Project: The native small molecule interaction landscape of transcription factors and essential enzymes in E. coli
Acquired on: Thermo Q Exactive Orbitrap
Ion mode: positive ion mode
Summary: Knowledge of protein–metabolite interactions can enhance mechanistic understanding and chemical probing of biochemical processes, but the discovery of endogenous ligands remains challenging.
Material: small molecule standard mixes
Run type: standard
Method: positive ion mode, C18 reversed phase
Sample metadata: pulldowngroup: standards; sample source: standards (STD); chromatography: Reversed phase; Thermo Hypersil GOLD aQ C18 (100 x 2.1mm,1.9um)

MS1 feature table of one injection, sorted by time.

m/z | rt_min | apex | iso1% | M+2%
417.029 | 4.06 | 4.5e4 | - | -
321.169 | 4.06 | 4.4e4 | - | -
241.038 | 4.06 | 4.2e4 | - | -
378.212 | 4.08 | 3.5e5 | 18 | -
362.982 | 4.08 | 3.4e5 | - | -
219.090 | 4.08 | 2.6e5 | - | -
223.064 | 4.08 | 2.4e5 | - | -
199.169 | 4.08 | 1.7e5 | - | -
233.106 | 4.08 | 1.6e5 | - | -
277.056 | 4.08 | 1.4e5 | - | -
159.138 | 4.08 | 1.1e5 | - | -
263.057 | 4.08 | 1.1e5 | - | -
201.080 | 4.08 | 1.0e5 | - | -
244.227 | 4.08 | 8.8e4 | - | -
374.200 | 4.08 | 7.4e4 | - | -
301.132 | 4.08 | 7.3e4 | - | -
369.227 | 4.08 | 6.1e4 | - | -
425.253 | 4.08 | 5.9e4 | - | -
209.154 | 4.10 | 2.9e5 | - | -
490.154 | 4.10 | 2.7e5 | - | -
418.224 | 4.10 | 2.7e5 | - | -
181.159 | 4.10 | 2.6e5 | - | -
213.185 | 4.10 | 2.2e5 | - | -
439.232 | 4.10 | 1.9e5 | - | -
207.092 | 4.10 | 1.6e5 | - | -
327.008 | 4.10 | 1.4e5 | - | -
235.133 | 4.10 | 1.1e5 | - | -
457.243 | 4.10 | 8.7e4 | - | -
383.243 | 4.10 | 7.6e4 | - | -
250.999 | 4.10 | 7.4e4 | - | -
319.084 | 4.10 | 7.2e4 | - | -
318.108 | 4.10 | 5.9e4 | - | -
305.174 | 4.10 | 5.7e4 | - | -
226.217 | 4.10 | 5.3e4 | - | -
437.253 | 4.10 | 5.2e4 | - | -
325.109 | 4.10 | 4.2e4 | - | -
295.173 | 4.10 | 4.1e4 | - | -
237.959 | 4.10 | 4.0e4 | - | -
198.674 | 4.11 | 3.2e5 | - | -
622.055 | 4.11 | 3.1e5 | - | -
484.925 | 4.11 | 2.7e5 | - | -
403.047 | 4.11 | 2.1e5 | - | -
359.070 | 4.11 | 2.0e5 | - | -
338.994 | 4.11 | 2.0e5 | - | -
417.009 | 4.11 | 1.3e5 | - | -
284.069 | 4.11 | 1.1e5 | - | -
375.016 | 4.11 | 1.0e5 | - | -
270.052 | 4.11 | 9.6e4 | - | -
241.142 | 4.11 | 8.8e4 | - | -
207.174 | 4.11 | 5.6e4 | - | -
399.146 | 4.11 | 5.6e4 | - | -
319.188 | 4.11 | 5.5e4 | - | -
353.195 | 4.11 | 5.5e4 | - | -
427.141 | 4.11 | 5.5e4 | - | -
176.985 | 4.11 | 4.4e4 | - | -
564.302 | 4.11 | 4.0e4 | - | -
339.015 | 4.13 | 2.8e5 | - | -
308.984 | 4.13 | 2.1e5 | - | -
267.196 | 4.13 | 2.1e5 | - | -
277.047 | 4.13 | 1.8e5 | - | -
472.925 | 4.13 | 1.8e5 | - | -
335.183 | 4.13 | 1.8e5 | - | -
329.060 | 4.13 | 1.6e5 | - | -
386.998 | 4.13 | 1.4e5 | - | -
270.658 | 4.13 | 1.2e5 | - | -
237.079 | 4.13 | 1.2e5 | - | -
225.043 | 4.13 | 1.1e5 | - | -
454.914 | 4.13 | 1.1e5 | - | -
281.061 | 4.13 | 9.5e4 | - | -
215.070 | 4.13 | 8.8e4 | - | -
354.991 | 4.13 | 8.4e4 | - | -
323.128 | 4.13 | 7.3e4 | - | -
179.143 | 4.13 | 7.1e4 | - | -
367.248 | 4.13 | 5.7e4 | - | -
275.201 | 4.13 | 5.6e4 | - | -
411.146 | 4.13 | 5.4e4 | - | -
269.211 | 4.13 | 4.8e4 | - | -
154.956 | 4.13 | 4.0e4 | - | -
299.185 | 4.14 | 3.5e5 | - | -
365.104 | 4.14 | 3.3e5 | - | -
191.107 | 4.14 | 3.2e5 | - | -
181.122 | 4.14 | 3.0e5 | - | -
317.196 | 4.14 | 2.4e5 | - | -
251.128 | 4.14 | 2.1e5 | - | -
262.237 | 4.14 | 1.8e5 | - | -
369.135 | 4.14 | 1.8e5 | - | -
367.143 | 4.14 | 1.6e5 | - | -
443.119 | 4.14 | 1.5e5 | - | -
183.080 | 4.14 | 1.4e5 | - | -
171.138 | 4.14 | 1.3e5 | - | -
351.216 | 4.14 | 1.2e5 | - | -
331.211 | 4.14 | 1.0e5 | - | -
285.205 | 4.14 | 9.8e4 | - | -
219.102 | 4.14 | 8.9e4 | - | -
355.143 | 4.14 | 8.8e4 | - | -
395.136 | 4.14 | 7.4e4 | - | -
349.132 | 4.14 | 7.2e4 | - | -
295.078 | 4.14 | 7.0e4 | - | -
279.196 | 4.14 | 6.9e4 | - | -
339.216 | 4.14 | 6.6e4 | - | -
